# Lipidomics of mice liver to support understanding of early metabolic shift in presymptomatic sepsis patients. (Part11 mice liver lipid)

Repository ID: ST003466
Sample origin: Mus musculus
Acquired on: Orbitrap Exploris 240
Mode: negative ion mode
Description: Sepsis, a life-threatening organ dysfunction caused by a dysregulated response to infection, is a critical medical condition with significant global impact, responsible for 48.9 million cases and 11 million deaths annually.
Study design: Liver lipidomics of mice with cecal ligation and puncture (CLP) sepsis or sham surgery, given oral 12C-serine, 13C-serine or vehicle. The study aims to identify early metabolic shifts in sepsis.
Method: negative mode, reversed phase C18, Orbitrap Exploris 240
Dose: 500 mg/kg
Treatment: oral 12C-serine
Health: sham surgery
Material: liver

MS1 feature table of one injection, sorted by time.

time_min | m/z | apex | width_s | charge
1.07 | 507.938 | 1.6e5 | 3 | -
1.07 | 824.246 | 1.4e5 | 4 | -
1.07 | 1083.663 | 1.3e5 | 3 | -
1.07 | 830.263 | 1.1e5 | 4 | -
1.07 | 892.233 | 1.1e5 | 3 | 1
1.07 | 581.321 | 1.1e5 | 3 | -
1.07 | 517.967 | 1.0e5 | 3 | -
1.07 | 622.289 | 1.0e5 | 3 | -
1.07 | 680.300 | 9.8e4 | 3 | -
1.07 | 211.949 | 9.3e4 | 9 | -
1.07 | 509.936 | 9.2e4 | 3 | -
1.07 | 257.955 | 8.8e4 | 14 | -
1.07 | 553.048 | 8.6e4 | 3 | -
1.07 | 543.224 | 8.5e4 | 9 | -
1.07 | 700.245 | 8.4e4 | 3 | -
1.07 | 212.946 | 7.8e4 | 14 | -
1.07 | 295.043 | 7.2e4 | 17 | -
1.07 | 253.960 | 7.1e4 | 12 | -
1.07 | 504.134 | 6.5e4 | 10 | -
1.07 | 846.232 | 5.8e4 | 5 | -
1.07 | 571.973 | 5.5e4 | 3 | -
1.07 | 230.956 | 5.2e4 | 9 | -
1.07 | 684.260 | 5.0e4 | 4 | -
1.08 | 616.247 | 2.5e5 | 3 | -
1.08 | 698.223 | 2.3e5 | 3 | 1
1.08 | 636.254 | 1.0e5 | 3 | -
1.08 | 766.210 | 9.2e4 | 3 | -
1.08 | 760.193 | 8.4e4 | 3 | -
1.08 | 511.962 | 7.7e4 | 3 | -
1.08 | 598.245 | 7.3e4 | 3 | -
1.08 | 584.239 | 7.3e4 | 2 | -
1.08 | 347.020 | 5.8e4 | 9 | -
1.08 | 318.023 | 5.7e4 | 8 | -
1.08 | 460.105 | 5.2e4 | 12 | -
1.08 | 614.258 | 5.0e4 | 3 | -
1.10 | 714.192 | 5.0e4 | 5 | -
1.12 | 526.294 | 2.2e5 | 3 | 1
1.12 | 606.236 | 1.3e5 | 3 | -
1.12 | 544.266 | 1.3e5 | 3 | -
1.12 | 674.223 | 8.2e4 | 3 | -
